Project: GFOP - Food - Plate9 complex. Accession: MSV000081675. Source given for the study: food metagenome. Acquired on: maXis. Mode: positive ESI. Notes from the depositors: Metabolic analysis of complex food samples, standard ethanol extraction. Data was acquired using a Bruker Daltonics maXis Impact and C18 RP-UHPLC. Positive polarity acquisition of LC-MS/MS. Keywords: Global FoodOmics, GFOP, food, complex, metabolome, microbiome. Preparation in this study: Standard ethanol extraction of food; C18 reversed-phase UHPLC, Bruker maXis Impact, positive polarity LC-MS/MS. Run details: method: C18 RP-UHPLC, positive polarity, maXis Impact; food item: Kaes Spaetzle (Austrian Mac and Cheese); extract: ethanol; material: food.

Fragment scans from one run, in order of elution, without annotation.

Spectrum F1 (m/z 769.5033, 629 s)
{"x": [109.0991,184.0731,195.0023,263.2359,313.2746,339.2915,341.3038,459.2543,575.5015,576.5085,577.5044,597.4846,598.4876,601.5212,627.5283,629.5522,630.5540,769.5034], "rel_int": [24,351,1000,31,27,27,41,21,172,76,53,85,49,72,33,61,41,201]}

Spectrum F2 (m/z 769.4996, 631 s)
{"x": [176.9963,184.0740,195.0026,196.0066,341.3055,415.2272,513.2575,575.5054,576.4966,577.5145,597.4834,599.5006,601.5213,627.5424,629.5535,630.5560,769.4950], "rel_int": [32,379,1000,46,42,32,34,254,74,50,71,39,110,26,84,50,281]}

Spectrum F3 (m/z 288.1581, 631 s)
{"x": [112.0771,115.0525,117.9586,118.9640,135.0429,136.0415,143.0461,151.1010,171.0406,173.0585,201.0546,202.0573,212.8800,230.8886,286.1443], "rel_int": [45,106,72,71,444,55,193,50,97,51,1000,153,87,58,176]}

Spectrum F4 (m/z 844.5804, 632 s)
{"x": [87.0426,117.0889,157.1212,175.1322,184.0743,549.4989,563.3807,575.4912,621.4232,679.4532,737.5054,738.5125,795.5377,844.5795], "rel_int": [25,42,20,31,22,20,44,23,42,28,22,22,27,1000]}

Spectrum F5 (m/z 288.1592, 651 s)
{"x": [115.0527,118.9682,135.0439,143.0494,151.0979,171.0444,173.0609,194.8675,201.0557,202.0560,211.8855,212.8769,228.8948,230.8916,235.8913,258.8825,286.1399], "rel_int": [179,122,717,253,53,251,91,69,1000,99,59,61,55,192,83,101,150]}

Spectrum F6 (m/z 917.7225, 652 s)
{"x": [263.2380,319.2213,597.4844,598.4824,599.4939,600.5154,601.5098,637.4908,638.4902,639.4816,877.7277,878.7227,878.7681,915.7336,917.7189], "rel_int": [23,62,52,18,36,17,22,36,52,17,29,24,18,20,1000]}

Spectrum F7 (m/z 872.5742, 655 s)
{"x": [200.1205,263.2337,359.2098,417.2479,475.2875,476.2840,533.3232,591.3687,597.4871,649.4185,650.4169,707.4597,765.4933,823.5405,850.0769,870.1037,870.5928,872.5752], "rel_int": [46,26,23,58,43,23,39,52,73,30,23,56,58,24,34,57,42,1000]}

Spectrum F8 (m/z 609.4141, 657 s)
{"x": [380.2480,389.2538,447.2883,609.4122], "rel_int": [40,57,39,1000]}

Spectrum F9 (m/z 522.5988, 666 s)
{"x": [520.5792,522.5998], "rel_int": [70,1000]}

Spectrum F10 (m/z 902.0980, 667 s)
{"x": [533.3338,591.3769,649.4088,650.4200,765.4971,899.1132,899.6109,902.1000], "rel_int": [40,55,43,39,72,35,49,1000]}

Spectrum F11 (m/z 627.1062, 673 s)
{"x": [351.2302,380.2454,389.2525,438.7904,447.2924,496.3234,505.3349,623.9292,624.0361,624.3907], "rel_int": [201,179,184,242,369,325,343,142,1000,164]}

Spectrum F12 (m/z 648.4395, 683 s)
{"x": [264.2706,313.1909,409.2675,447.2948,467.3103,467.8094,496.3322,563.3701,622.4219,645.5466,646.5442,648.4412], "rel_int": [68,36,51,42,36,51,31,43,29,56,35,1000]}

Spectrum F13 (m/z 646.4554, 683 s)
{"x": [117.0898,186.1241,264.2732,342.2182,389.2509,409.2694,438.2842,447.2990,467.3001,525.3523,525.8429], "rel_int": [953,765,852,524,618,577,1000,557,893,611,577]}

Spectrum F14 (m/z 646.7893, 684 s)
{"x": [117.0904,264.2706,313.1905,389.2570,409.2659,438.2874,505.3329,621.4147], "rel_int": [433,495,600,422,578,1000,433,967]}

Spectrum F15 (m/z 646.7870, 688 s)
{"x": [264.2689,409.2683,410.2633,417.2388,438.2882,438.7909,447.2942,452.2888,466.2967,591.3660,622.4312,632.7604], "rel_int": [870,590,435,385,1000,445,615,380,400,450,390,420]}

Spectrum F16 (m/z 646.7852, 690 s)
{"x": [175.1333,264.2639,313.2029,380.2534,389.2503,438.2827,447.2921,505.3248,621.4155,632.4277], "rel_int": [619,813,567,619,604,567,739,866,754,1000]}

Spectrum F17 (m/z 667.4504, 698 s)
{"x": [371.2433,380.2465,389.2516,409.2725,423.2579,447.2887,481.3036,496.3326,525.3566,563.3798,621.4066,651.4247,667.4508], "rel_int": [38,48,56,50,53,40,41,38,42,62,57,41,1000]}

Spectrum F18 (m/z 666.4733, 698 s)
{"x": [117.0934,409.7664,423.2638,447.2890,452.2849,496.3341,621.4159,651.7735], "rel_int": [748,829,892,1000,685,928,946,739]}

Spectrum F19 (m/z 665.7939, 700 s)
{"x": [313.2088,389.2502,409.2711,423.7656,447.2880,452.7970,467.8159,475.2910,481.3057,505.3427,563.3764,621.4207,651.4421,651.7692,663.4746], "rel_int": [497,503,575,473,683,587,617,551,1000,629,497,701,491,964,838]}

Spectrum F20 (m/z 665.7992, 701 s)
{"x": [87.0448,380.2451,389.2603,417.2511,438.2921,447.2936,467.3077,481.3094,496.3311,505.3360,510.3342,533.3342,563.3758,591.3707,621.4100,649.4124,651.4339,651.7667], "rel_int": [539,859,539,680,590,596,545,558,609,865,506,692,513,667,680,622,1000,782]}

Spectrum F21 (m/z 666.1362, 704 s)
{"x": [313.2022,372.2492,380.2468,389.2485,409.2636,438.2881,447.2965,452.2891,525.8602,554.3757,621.4246,641.4319,652.1094], "rel_int": [735,658,966,795,1000,820,786,795,649,812,880,709,684]}

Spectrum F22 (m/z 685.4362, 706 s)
{"x": [685.3076,685.4352,685.5309], "rel_int": [18,1000,11]}

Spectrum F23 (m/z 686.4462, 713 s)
{"x": [417.2444,650.4202,670.7797,683.4315,686.4458], "rel_int": [39,32,57,51,1000]}

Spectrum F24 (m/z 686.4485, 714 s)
{"x": [394.2451,417.2517,423.2682,452.2846,475.2751,510.3285,649.4124,670.7851,671.4457,683.4379,686.4460], "rel_int": [32,35,53,43,29,30,38,31,43,38,1000]}

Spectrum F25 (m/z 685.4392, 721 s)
{"x": [186.1216,215.1391,467.3094,496.8275,683.4363,685.4376], "rel_int": [78,77,102,87,107,1000]}

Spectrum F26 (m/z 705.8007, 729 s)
{"x": [200.1264,356.2151,394.2521,417.2482,423.2668,452.7906,475.2871,551.3265,591.3789,607.3976,649.4139,690.1264,690.4534,705.7969], "rel_int": [38,41,53,40,45,41,68,64,52,63,38,45,92,1000]}

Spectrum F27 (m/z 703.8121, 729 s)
{"x": [452.2919,475.2747,533.3352,690.4589], "rel_int": [695,766,844,1000]}

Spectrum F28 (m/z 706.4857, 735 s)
{"x": [467.3126,703.5262,706.4826], "rel_int": [87,71,1000]}

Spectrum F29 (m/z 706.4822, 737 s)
{"x": [409.7731,447.3608,703.6015,704.6077,706.4811], "rel_int": [38,58,41,44,1000]}
